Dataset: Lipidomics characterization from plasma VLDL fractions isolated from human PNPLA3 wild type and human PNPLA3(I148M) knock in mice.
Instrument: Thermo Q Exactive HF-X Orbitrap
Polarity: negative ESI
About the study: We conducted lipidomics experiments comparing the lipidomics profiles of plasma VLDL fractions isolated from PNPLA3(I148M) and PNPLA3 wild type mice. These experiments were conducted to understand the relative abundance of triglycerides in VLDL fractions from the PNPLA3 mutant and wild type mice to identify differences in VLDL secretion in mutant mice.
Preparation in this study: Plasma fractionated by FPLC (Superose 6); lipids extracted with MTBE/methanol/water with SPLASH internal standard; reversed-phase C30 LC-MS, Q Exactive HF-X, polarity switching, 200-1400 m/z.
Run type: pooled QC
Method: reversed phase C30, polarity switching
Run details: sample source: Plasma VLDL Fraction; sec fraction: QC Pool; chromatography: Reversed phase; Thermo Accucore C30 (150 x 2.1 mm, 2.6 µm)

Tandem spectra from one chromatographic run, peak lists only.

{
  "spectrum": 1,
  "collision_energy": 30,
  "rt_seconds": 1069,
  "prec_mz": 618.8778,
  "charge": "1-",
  "peaks": {"71.965": 16, "150.988": 41, "158.974": 22, "210.245": 34, "210.265": 100, "215.781": 19, "244.035": 19, "260.004": 20, "295.840": 22, "447.276": 21, "528.224": 22}
}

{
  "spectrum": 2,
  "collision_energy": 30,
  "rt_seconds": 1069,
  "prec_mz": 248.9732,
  "peaks": {"112.985": 3, "248.973": 100}
}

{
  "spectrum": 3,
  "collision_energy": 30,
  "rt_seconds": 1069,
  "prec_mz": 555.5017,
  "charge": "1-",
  "peaks": {"91.021": 17, "93.017": 50, "99.923": 4, "157.081": 4, "262.765": 5, "274.704": 4, "463.453": 11, "526.728": 4, "535.490": 15, "537.470": 4, "539.478": 4, "555.498": 100}
}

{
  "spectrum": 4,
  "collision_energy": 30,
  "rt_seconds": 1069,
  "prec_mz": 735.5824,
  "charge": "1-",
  "peaks": {"54.006": 70, "62.937": 69, "162.189": 89, "179.854": 73, "307.200": 80, "473.449": 100, "494.364": 89, "685.483": 89}
}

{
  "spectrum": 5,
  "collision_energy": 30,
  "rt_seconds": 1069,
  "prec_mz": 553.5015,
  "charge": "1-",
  "peaks": {"59.013": 12, "60.074": 11, "72.992": 11, "88.918": 11, "91.021": 100, "93.000": 13, "110.985": 10, "321.915": 10, "352.424": 10, "383.887": 11, "458.716": 9, "537.472": 88}
}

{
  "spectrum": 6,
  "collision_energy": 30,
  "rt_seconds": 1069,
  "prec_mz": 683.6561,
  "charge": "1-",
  "peaks": {"59.964": 68, "61.987": 100, "91.021": 70, "114.077": 70, "213.943": 80, "223.127": 72, "305.112": 82, "322.716": 73, "431.298": 97, "554.839": 78}
}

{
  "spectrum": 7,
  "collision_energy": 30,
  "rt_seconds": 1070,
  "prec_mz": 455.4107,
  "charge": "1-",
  "peaks": {"83.018": 5, "91.021": 10, "99.870": 6, "212.755": 29, "212.767": 10, "369.037": 6, "381.739": 6, "388.309": 6, "403.026": 6, "455.410": 100}
}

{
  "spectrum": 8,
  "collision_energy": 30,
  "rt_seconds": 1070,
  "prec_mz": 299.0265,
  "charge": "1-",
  "peaks": {"57.048": 7, "79.947": 7, "139.973": 9, "159.891": 8, "212.824": 34, "212.837": 26, "254.252": 9, "282.995": 78, "299.027": 100}
}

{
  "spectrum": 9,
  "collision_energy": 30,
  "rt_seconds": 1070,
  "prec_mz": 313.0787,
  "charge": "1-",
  "peaks": {"53.941": 4, "59.013": 7, "65.021": 6, "72.917": 5, "73.935": 5, "75.903": 4, "91.021": 100, "145.813": 5, "238.294": 4, "280.918": 6}
}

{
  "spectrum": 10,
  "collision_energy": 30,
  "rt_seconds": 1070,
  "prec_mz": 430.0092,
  "peaks": {"89.101": 9, "128.009": 100, "139.055": 8, "156.915": 8, "167.037": 8, "183.160": 8, "196.071": 9, "213.233": 8, "270.155": 8, "279.009": 22}
}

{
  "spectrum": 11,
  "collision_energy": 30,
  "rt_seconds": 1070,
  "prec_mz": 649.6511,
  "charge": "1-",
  "peaks": {"59.013": 54, "91.021": 23, "93.000": 12, "155.169": 11, "191.800": 10, "210.776": 32, "210.789": 100, "231.288": 10, "353.118": 11, "369.214": 10, "418.813": 12, "461.085": 14, "619.640": 14, "649.652": 17}
}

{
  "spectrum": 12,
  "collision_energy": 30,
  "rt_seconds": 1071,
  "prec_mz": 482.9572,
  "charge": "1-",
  "peaks": {"59.013": 100, "75.008": 31, "91.021": 46, "129.171": 21, "162.160": 24, "212.077": 22, "436.459": 23, "452.455": 28, "467.393": 44}
}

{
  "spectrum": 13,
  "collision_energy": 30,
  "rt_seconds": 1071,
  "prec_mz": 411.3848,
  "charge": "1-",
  "peaks": {"59.013": 40, "109.016": 5, "151.064": 6, "210.243": 11, "210.253": 81, "210.269": 10, "228.761": 5, "244.906": 5, "314.354": 5, "365.379": 10, "372.999": 5, "381.375": 28, "408.701": 5, "411.384": 100}
}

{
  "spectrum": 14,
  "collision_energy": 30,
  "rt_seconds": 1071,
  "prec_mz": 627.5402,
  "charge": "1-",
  "peaks": {"91.021": 100, "102.038": 54, "157.165": 58, "453.832": 57, "468.773": 72, "471.473": 62}
}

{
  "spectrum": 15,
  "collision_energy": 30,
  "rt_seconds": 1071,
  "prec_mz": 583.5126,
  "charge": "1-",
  "peaks": {"91.021": 43, "93.017": 100, "288.865": 15, "311.169": 16, "491.484": 24, "563.523": 25}
}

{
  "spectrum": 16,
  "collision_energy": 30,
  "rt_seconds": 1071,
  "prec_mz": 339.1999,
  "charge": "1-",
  "peaks": {"73.002": 2, "75.045": 2, "103.889": 2, "156.035": 2, "157.864": 2, "287.738": 2, "339.200": 100}
}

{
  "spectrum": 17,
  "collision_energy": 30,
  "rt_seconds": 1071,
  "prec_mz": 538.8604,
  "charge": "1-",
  "peaks": {"55.027": 8, "55.975": 6, "59.013": 100, "63.939": 6, "91.021": 14, "94.981": 7, "117.904": 8, "280.046": 7, "381.200": 8, "470.572": 7, "494.505": 11, "508.518": 54, "536.903": 8}
}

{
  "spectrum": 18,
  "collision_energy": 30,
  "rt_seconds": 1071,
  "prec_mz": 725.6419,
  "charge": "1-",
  "peaks": {"52.933": 81, "61.980": 93, "142.043": 100, "316.384": 88, "326.946": 91, "329.918": 90, "336.791": 96, "355.715": 94, "467.096": 100, "507.415": 94}
}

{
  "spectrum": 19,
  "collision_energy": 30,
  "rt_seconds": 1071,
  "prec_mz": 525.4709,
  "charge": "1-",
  "peaks": {"59.013": 10, "61.995": 7, "67.030": 7, "74.990": 10, "91.021": 82, "93.000": 8, "145.106": 7, "261.036": 7, "303.795": 7, "384.791": 7, "419.807": 7, "433.440": 12, "495.505": 11, "509.439": 100}
}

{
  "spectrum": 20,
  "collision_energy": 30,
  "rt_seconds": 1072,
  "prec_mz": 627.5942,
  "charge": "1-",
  "peaks": {"50.059": 8, "56.899": 7, "91.021": 10, "162.136": 11, "168.147": 7, "210.754": 100, "323.145": 10, "512.420": 9, "513.972": 8, "543.111": 9}
}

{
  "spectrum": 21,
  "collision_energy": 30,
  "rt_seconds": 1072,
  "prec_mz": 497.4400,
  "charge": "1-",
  "peaks": {"56.011": 9, "91.021": 63, "93.000": 11, "117.857": 9, "128.140": 10, "150.977": 11, "162.133": 9, "210.836": 14, "210.845": 24, "210.856": 97, "308.713": 9, "461.834": 11, "481.409": 100}
}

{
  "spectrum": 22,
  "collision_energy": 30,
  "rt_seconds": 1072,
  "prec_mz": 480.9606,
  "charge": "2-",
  "peaks": {"75.512": 10, "77.765": 9, "84.213": 9, "135.458": 10, "172.840": 9, "210.516": 16, "210.535": 100, "302.592": 18, "344.876": 27, "409.311": 22, "437.436": 10, "451.452": 80, "620.427": 10, "781.452": 9}
}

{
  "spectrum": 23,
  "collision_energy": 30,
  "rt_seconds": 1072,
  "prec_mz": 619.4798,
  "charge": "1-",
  "peaks": {"59.013": 25, "99.877": 16, "114.862": 15, "150.988": 67, "211.128": 23, "211.135": 58, "211.148": 100, "258.956": 15, "318.058": 16, "322.187": 15, "495.460": 18, "521.780": 17, "551.541": 23, "573.477": 18}
}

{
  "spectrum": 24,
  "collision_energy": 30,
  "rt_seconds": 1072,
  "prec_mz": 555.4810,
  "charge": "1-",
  "peaks": {"81.996": 9, "91.021": 43, "93.017": 100, "114.095": 9, "114.892": 9, "157.954": 9, "317.353": 10, "334.265": 9, "363.942": 9, "463.452": 17, "535.491": 22, "539.473": 20, "545.513": 10}
}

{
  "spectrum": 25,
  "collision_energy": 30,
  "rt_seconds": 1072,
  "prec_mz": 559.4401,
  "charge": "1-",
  "peaks": {"74.035": 100, "235.042": 99, "350.230": 93, "354.268": 96}
}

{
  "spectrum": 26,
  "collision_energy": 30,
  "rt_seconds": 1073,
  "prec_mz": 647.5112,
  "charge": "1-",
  "peaks": {"59.013": 37, "61.987": 36, "128.009": 31, "150.988": 100, "222.015": 27, "366.749": 26, "409.505": 26, "413.497": 27, "579.573": 30}
}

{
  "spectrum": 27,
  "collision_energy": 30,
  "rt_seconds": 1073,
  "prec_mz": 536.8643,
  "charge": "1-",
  "peaks": {"59.013": 100, "84.032": 7, "101.927": 7, "103.947": 7, "149.007": 7, "217.036": 8, "249.176": 8, "507.515": 41}
}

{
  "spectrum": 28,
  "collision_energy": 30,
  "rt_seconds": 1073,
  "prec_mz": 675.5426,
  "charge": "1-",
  "peaks": {"76.884": 13, "101.033": 14, "107.981": 12, "128.009": 17, "150.988": 39, "162.134": 16, "212.795": 100, "293.812": 13, "325.810": 13, "411.024": 16, "463.118": 14, "473.689": 12, "495.741": 14, "643.962": 17}
}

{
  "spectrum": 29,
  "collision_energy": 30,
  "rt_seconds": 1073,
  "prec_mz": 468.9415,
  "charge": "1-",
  "peaks": {"59.013": 38, "91.021": 15, "94.034": 9, "111.003": 9, "126.162": 9, "182.899": 9, "210.936": 100, "210.949": 22, "361.866": 8, "424.425": 10}
}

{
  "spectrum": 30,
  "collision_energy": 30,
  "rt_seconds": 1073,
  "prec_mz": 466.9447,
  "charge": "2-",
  "peaks": {"87.044": 27, "159.360": 9, "162.139": 13, "166.261": 8, "214.377": 42, "250.709": 10, "262.928": 9, "302.595": 10, "398.375": 9, "423.421": 100, "437.436": 84, "454.129": 11, "502.452": 9, "813.415": 12}
}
